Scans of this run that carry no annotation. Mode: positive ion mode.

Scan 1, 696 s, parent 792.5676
146.9850,7
155.1095,7
166.0665,5
171.1174,4
175.1873,4
184.0500,4
184.0788,100
185.0826,4
213.1190,4
224.1114,5
227.1337,5
238.0939,9
265.2609,5
278.1239,7
311.2807,4
339.2993,10
352.1612,6
356.3061,7
394.3141,7
449.3713,4
476.3207,5
493.4028,26
494.4060,8
509.3971,4
521.4264,11
551.3751,5
596.4778,5
605.5669,5
606.5632,5
616.4144,8
617.4235,5
626.5887,5
647.5078,6
649.5366,8
650.5332,6
778.5692,5

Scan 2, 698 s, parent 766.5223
91.0597,6
125.0025,8
131.0854,8
142.0278,8
146.9818,17
147.1189,7
157.1571,6
164.0099,6
184.0724,100
185.0748,8
196.1284,6
239.2318,7
268.2083,7
269.1653,8
282.2765,9
328.2602,12
337.2762,16
339.2869,26
340.2965,8
354.2744,7
359.2574,9
367.2846,7
395.3086,7
451.4588,6
467.3675,15
468.3806,14
469.3722,7
483.3773,12
484.3659,7
495.4053,8
582.5151,7
583.5386,6
591.3839,7
623.5001,53
624.5009,22
625.5019,13

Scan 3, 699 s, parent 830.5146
146.9751,45
184.0656,100
206.0488,6
245.0047,4
283.0051,33
304.0799,19
305.0220,5
329.0949,7
363.0896,6
367.2656,6
376.0974,4
388.1685,18
390.1071,6
441.2209,5
460.1852,6
474.2067,5
489.3310,11
500.2856,9
502.2284,5
505.3262,11
506.3313,5
550.4644,7
559.2976,8
572.3051,5
601.4446,5
613.3163,7
623.4732,6
628.3616,5
645.4561,36
646.4562,18
647.4597,5
672.3878,8
769.4432,17
770.4436,21
828.5109,32
830.5181,6

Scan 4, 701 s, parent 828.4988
146.9727,65
149.1237,7
184.0611,100
185.0648,10
260.1433,7
282.9998,64
304.0735,22
318.0855,13
329.0899,8
337.2519,10
363.0835,9
441.2088,9
489.2006,9
489.3252,17
500.2748,15
505.3147,20
506.3081,7
513.2249,7
516.2319,10
533.3423,8
549.4517,23
550.4539,7
572.2880,11
613.3047,15
623.4635,12
624.4698,10
629.2986,10
643.3787,7
645.4428,68
646.4501,36
672.3734,7
725.4202,6
769.4269,52
770.4281,29
771.4340,14
828.4991,67

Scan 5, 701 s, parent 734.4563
95.0806,6
105.0651,3
106.0489,4
111.1098,3
120.9575,4
121.0923,4
122.0947,3
123.1104,4
129.0592,4
135.1077,5
147.1180,3
149.1245,5
151.1409,3
184.0616,100
185.0628,12
236.9062,4
237.2071,10
261.0203,5
265.2320,4
280.2411,4
311.2403,8
313.2558,8
324.2323,9
325.2353,4
326.2457,4
338.8830,3
350.2241,4
385.2487,25
549.4508,68
550.4532,35
551.4586,5
593.4744,4
594.4672,4
596.4739,4
597.4410,6
731.5014,5

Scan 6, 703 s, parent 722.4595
105.0629,3
107.0785,3
109.0926,3
117.0609,3
119.0767,4
121.0940,4
124.9894,2
131.0760,3
133.0911,3
135.1065,4
145.0915,5
147.1065,3
157.0898,3
159.1061,2
171.1039,2
173.1203,2
184.0603,100
185.0627,7
186.0651,3
201.1479,4
266.2664,4
266.3097,2
267.1900,2
279.2479,12
328.2383,4
359.2313,44
360.2358,12
361.2469,8
362.2212,2
364.2335,11
365.2345,3
581.4449,4
582.4538,3
666.4330,2
719.5511,3
720.5532,2

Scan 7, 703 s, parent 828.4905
119.0773,7
146.9719,60
184.0603,100
203.1599,7
282.9995,43
304.0678,29
318.0843,7
329.0882,10
363.0781,11
376.0884,8
388.1575,19
441.2075,8
445.2961,7
488.1994,8
489.3189,16
490.3204,7
500.2750,20
501.2253,7
505.3139,19
506.3148,9
513.2213,10
549.4443,22
550.4493,7
559.2871,7
613.3026,11
614.3256,7
623.4557,11
624.4591,10
629.2925,12
645.4388,61
646.4362,34
647.4494,9
688.3646,7
769.4203,20
770.4268,17
828.4884,24

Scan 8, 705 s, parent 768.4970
124.9924,3
146.9710,16
184.0600,100
185.0643,5
186.0610,2
385.2445,2
561.4462,3
562.4467,2
583.4258,8
584.4319,4
623.4604,8
624.4608,13
625.4655,10
626.4666,4
707.4097,5
708.4131,4
766.4792,9

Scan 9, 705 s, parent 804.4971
146.9722,59
184.0613,100
185.0643,5
222.0721,4
263.2188,3
282.0902,2
465.2057,5
502.2940,2
599.4615,15
600.4647,7
601.4692,2
621.4429,46
622.4465,16
623.4512,4
745.4261,31
746.4299,12
747.4325,4
804.4962,47

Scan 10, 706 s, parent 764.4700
91.0485,3
95.0774,5
107.0778,3
109.0940,4
117.0631,3
119.0785,4
123.1079,4
124.9900,3
131.0766,8
137.1222,4
145.0933,4
146.9719,26
161.1246,4
173.1200,3
184.0612,46
185.1199,3
201.1502,3
211.1292,3
239.2198,13
263.2173,3
313.2513,4
314.2511,3
354.2532,8
355.2565,4
385.2468,5
561.4514,6
562.4485,3
583.4284,18
584.4360,8
623.4609,100
624.4635,49
625.4714,17
626.4783,6
707.4116,15
708.4149,4
764.4675,3

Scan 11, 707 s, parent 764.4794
91.0491,2
95.0806,3
105.0647,2
109.0956,2
117.0642,3
129.0620,3
131.0789,4
133.0939,5
137.1252,5
143.0799,3
145.0925,4
146.9736,19
159.1081,5
171.1070,2
173.1266,2
184.0634,34
185.0696,2
239.2234,13
241.1427,2
282.2650,3
313.2556,9
354.2579,8
355.2604,2
385.2520,7
386.2565,2
455.2741,2
561.4537,6
583.4355,13
584.4456,5
623.4680,100
624.4714,51
625.4785,18
626.4819,4
707.4214,8
708.4199,3
764.4825,2

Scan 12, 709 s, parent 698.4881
79.0545,14
95.0825,15
117.0690,10
121.1016,15
135.1099,15
145.0957,18
147.1163,9
161.1283,16
163.1392,14
184.0649,43
187.1117,11
219.1709,9
246.2183,14
259.2410,10
264.2598,29
266.2755,22
280.2553,17
284.2849,15
308.2838,11
311.2429,22
313.2615,11
335.2462,100
336.2525,36
337.2612,90
338.2601,26
362.2274,15
363.2778,12
364.2478,27
388.2500,10
459.2534,10
495.4578,13
522.5156,16
540.5192,9
557.4748,31
558.4765,14
559.4882,28

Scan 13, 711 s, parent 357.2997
86.0962,10
91.0551,9
95.0741,7
96.0788,7
98.9722,11
104.1054,12
115.9675,9
119.9809,9
121.1005,7
124.9995,26
157.9179,14
163.1538,9
176.9804,10
177.0624,9
182.9050,13
184.0725,100
184.1062,11
184.1275,10
185.0760,19
186.9841,7
193.1913,8
227.0334,9
236.2327,7
243.0762,8
247.2436,10
255.8627,7
264.2677,48
265.2683,15
266.2940,8
279.2929,11
285.2998,11
286.0817,11
289.2203,10
300.2007,11
313.1425,9
317.2538,10

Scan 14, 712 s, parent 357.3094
96.0849,5
98.9834,8
125.0007,9
126.9810,8
135.1266,7
170.0103,4
174.9835,6
175.0098,8
179.1095,6
184.0768,100
184.9937,4
185.0769,16
191.0115,6
199.0307,5
201.1677,7
209.0128,9
219.8753,8
230.1437,6
236.0616,6
236.2438,9
253.0851,9
263.2720,6
264.2758,34
265.2724,6
266.2749,6
284.3141,10
290.8087,5
310.1047,4
311.1592,9
311.1943,5
321.3146,6
341.1703,5
354.3214,7
355.2238,6
355.2800,6
355.3774,6

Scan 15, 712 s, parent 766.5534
95.0884,3
109.1060,3
117.0715,3
125.0048,3
143.0907,3
146.9851,21
155.0287,3
164.0148,3
184.0774,100
185.0809,6
213.1676,3
239.2413,4
245.2366,3
263.2427,4
311.2644,3
313.2816,5
314.2870,3
385.2852,7
523.4894,4
545.4585,4
561.4971,6
562.4975,6
583.4825,18
584.4852,5
623.5153,55
624.5193,25
625.5321,32
626.5350,15
626.6231,4
627.5447,6
669.4617,4
707.4761,15
708.4799,6
728.5364,4
764.5852,5
766.5536,13

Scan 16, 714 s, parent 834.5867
125.0010,2
179.1062,2
184.0739,100
185.0768,8
222.0897,3
239.2370,2
282.1076,3
283.0200,4
283.9971,3
354.1304,4
563.3533,3
564.3566,2
575.5046,25
576.3743,2
576.5081,13
577.5092,2
647.4549,2
676.4524,3
689.4976,2

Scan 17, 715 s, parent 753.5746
146.9797,9
184.0706,100
185.0746,5
360.2574,4
364.2595,3
549.4763,2
570.5118,28
571.4608,3
571.5175,9
694.4246,2
694.5008,32
695.4544,6
695.5049,10
696.4576,2
696.5126,4
753.5775,12

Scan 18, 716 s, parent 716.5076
95.0840,3
107.0833,2
109.0999,3
111.1154,3
121.0982,3
123.1165,4
124.9994,2
125.1318,2
135.1158,5
137.1302,2
149.1283,4
179.1711,2
184.0692,54
185.0747,2
219.2077,5
237.2157,7
238.2223,2
239.2319,5
245.2186,2
247.2355,3
263.2323,3
265.2495,6
280.2569,3
306.2733,5
307.2719,2
308.2866,5
311.2571,3
312.2518,3
313.2677,2
337.2681,3
339.2819,2
575.4915,100
575.5657,6
576.4953,46
577.4974,12

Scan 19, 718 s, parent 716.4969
95.0813,5
109.0974,2
121.0968,4
135.1125,3
149.1257,3
161.1289,2
184.0668,24
185.0735,3
237.2115,4
239.2282,3
263.2263,4
265.2439,4
306.2683,4
308.2823,2
311.2468,3
313.2624,4
339.2749,3
575.4828,100
576.4857,39
577.4895,9

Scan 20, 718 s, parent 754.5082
109.0971,3
123.1140,2
124.9951,2
146.9764,80
147.9800,3
184.0668,100
185.0699,6
237.2142,3
239.2280,2
439.2042,5
441.2212,3
478.3147,2
549.4666,27
550.4726,10
570.4985,18
571.4482,42
571.4974,12
572.4503,21
572.5031,3
573.4567,5
575.4780,2
694.4883,20
695.4366,43
696.4411,17
697.4423,3
698.4520,2
754.5085,59

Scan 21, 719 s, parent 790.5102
91.0508,6
105.0649,4
109.0994,6
111.1172,4
119.0839,5
131.0813,7
135.1125,4
145.0972,10
146.9774,34
149.1255,7
151.1464,8
171.1121,5
184.0673,74
185.1275,5
224.0982,4
263.2268,4
265.2430,4
308.2844,8
339.2773,8
340.2783,5
354.2655,7
385.2607,6
587.4805,14
588.4881,5
605.5276,5
609.4628,29
610.4706,8
645.4577,5
649.4946,100
650.4980,54
651.5048,15
652.5034,4
729.4545,6
730.4534,4
733.4513,22
734.4509,6

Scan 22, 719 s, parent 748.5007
107.0825,7
119.0817,10
120.9616,6
121.0970,10
123.1162,5
131.0840,6
133.0980,6
147.1112,6
159.1107,4
171.1111,5
173.1265,7
175.1408,5
184.0672,100
185.0691,17
186.0714,7
229.1361,5
264.2576,6
266.2769,6
269.2151,6
279.2563,5
292.2832,5
328.2490,4
359.2445,17
360.2455,9
361.2592,22
364.2495,8
385.2610,16
386.2638,5
388.2418,5
390.2646,11
450.2849,5
451.2881,5
462.2772,4
607.4823,5
745.5255,9
746.5062,6

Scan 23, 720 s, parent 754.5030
109.0978,2
123.1121,2
137.1285,3
146.9760,100
147.9793,3
184.0656,55
185.0687,2
237.2112,4
239.2278,4
439.2032,5
441.2188,3
478.3083,2
498.2682,3
549.4632,38
550.4657,14
551.4678,4
570.4976,6
571.4438,64
572.4467,24
573.4520,8
694.4808,5
695.4310,53
696.4336,23
697.4362,6
754.5023,72

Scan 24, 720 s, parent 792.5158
91.0496,3
117.0641,5
121.0970,3
124.9947,4
146.9747,44
161.0838,2
183.1075,3
184.0656,100
185.0702,8
224.0943,4
238.0717,8
265.2473,5
308.2797,3
339.2733,5
351.1995,3
354.2582,3
465.2190,3
504.3307,3
549.4698,3
587.4793,9
588.4821,4
605.5162,3
609.4600,19
610.4574,12
611.4620,5
649.4879,39
649.5687,3
650.4948,20
651.4974,6
652.4986,5
733.4442,19
733.5143,2
734.4487,9
734.5093,3
754.5016,3
792.5166,16

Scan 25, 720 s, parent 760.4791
98.9794,3
120.9592,4
121.0957,4
124.9948,5
146.9749,11
147.1124,3
147.9810,5
151.1407,3
164.0014,5
184.0656,100
184.0988,6
185.0695,13
237.2082,3
239.2254,4
240.2350,4
263.2246,3
313.2586,3
339.2781,3
350.2515,3
363.9688,3
476.2904,12
477.2979,6
478.3060,11
479.3140,5
549.4617,5
551.4655,3
572.4418,5
575.4777,60
576.4814,20
599.4742,4
621.4547,8
623.4670,3
697.4328,3
703.4340,4
719.4237,4
757.5167,8

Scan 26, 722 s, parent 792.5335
97.0988,2
119.0827,3
124.9975,2
146.9786,26
159.1149,2
161.1300,2
166.0595,2
184.0699,100
185.0723,4
203.1798,2
224.1023,5
238.0792,3
265.2431,2
339.2773,3
351.2096,2
587.4872,8
588.4958,4
605.5411,3
609.4706,12
610.4735,4
649.5047,21
650.5064,8
651.5151,3
695.4487,3
732.5375,4
733.4627,9
733.5292,4
734.4609,8
754.5134,2
790.5596,6
792.5396,13

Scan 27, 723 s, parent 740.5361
91.0562,3
95.0894,4
119.0869,3
120.9677,11
123.1199,3
125.0008,4
133.1039,5
146.9860,5
157.1063,3
164.0118,12
184.0770,100
185.0798,9
185.1372,2
187.1468,3
203.1814,8
221.2295,2
239.2394,6
264.2714,3
313.2800,25
314.2836,5
330.2838,2
331.2903,3
361.2760,4
367.2934,2
549.5006,2
571.4836,3
575.5154,7
597.4998,5
598.4991,7
599.5151,52
600.5184,21
601.5215,7
602.5318,2
695.4758,6
696.4785,3
738.5162,8

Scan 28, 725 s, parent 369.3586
95.0884,12
105.0721,23
107.0899,14
109.1040,34
119.0886,24
121.1037,16
123.1197,15
133.1035,40
135.1191,57
137.1377,9
145.1046,19
147.1200,100
148.1230,15
149.1356,28
159.1209,15
161.1357,92
162.1393,20
163.1528,20
165.1646,9
173.1356,17
175.1511,31
177.1647,9
187.1536,11
189.1664,13
193.1984,10
201.1674,16
203.1845,11
215.1852,25
229.1996,11
243.2169,15
257.2302,10
259.2475,12
261.2602,9
273.2622,12
287.2791,11
369.3596,55

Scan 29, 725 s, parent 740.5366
91.0573,4
95.0893,4
105.0713,3
107.0863,4
117.0733,2
119.0875,3
123.1193,5
157.1049,3
164.0107,6
175.1526,2
177.1680,2
184.0770,100
184.1210,3
185.0794,3
186.0797,3
203.1830,3
204.1850,3
263.2423,3
265.2561,3
269.2298,3
282.2838,3
313.2798,29
314.2827,7
330.2876,4
331.2874,3
337.2770,3
360.2707,3
361.2781,3
575.5131,3
597.4968,3
598.4985,3
599.5151,46
600.5181,23
601.5297,42
602.5319,16
603.5437,3

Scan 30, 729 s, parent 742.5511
95.0880,3
109.1034,4
121.1031,5
123.1191,3
135.1198,5
137.1346,3
149.1349,2
175.1515,2
184.0768,32
247.2457,2
263.2411,4
264.2452,2
265.2578,7
266.2570,2
306.2841,6
308.2993,3
337.2803,4
339.2949,4
599.5107,3
601.5290,100
602.5321,41
603.5352,10

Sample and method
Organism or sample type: Homo sapiens
Mass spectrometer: maXis
Material: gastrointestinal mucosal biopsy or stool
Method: organic extract, maXis
Dataset: Human dataset
Tags: Human, Gastrointestinal tract
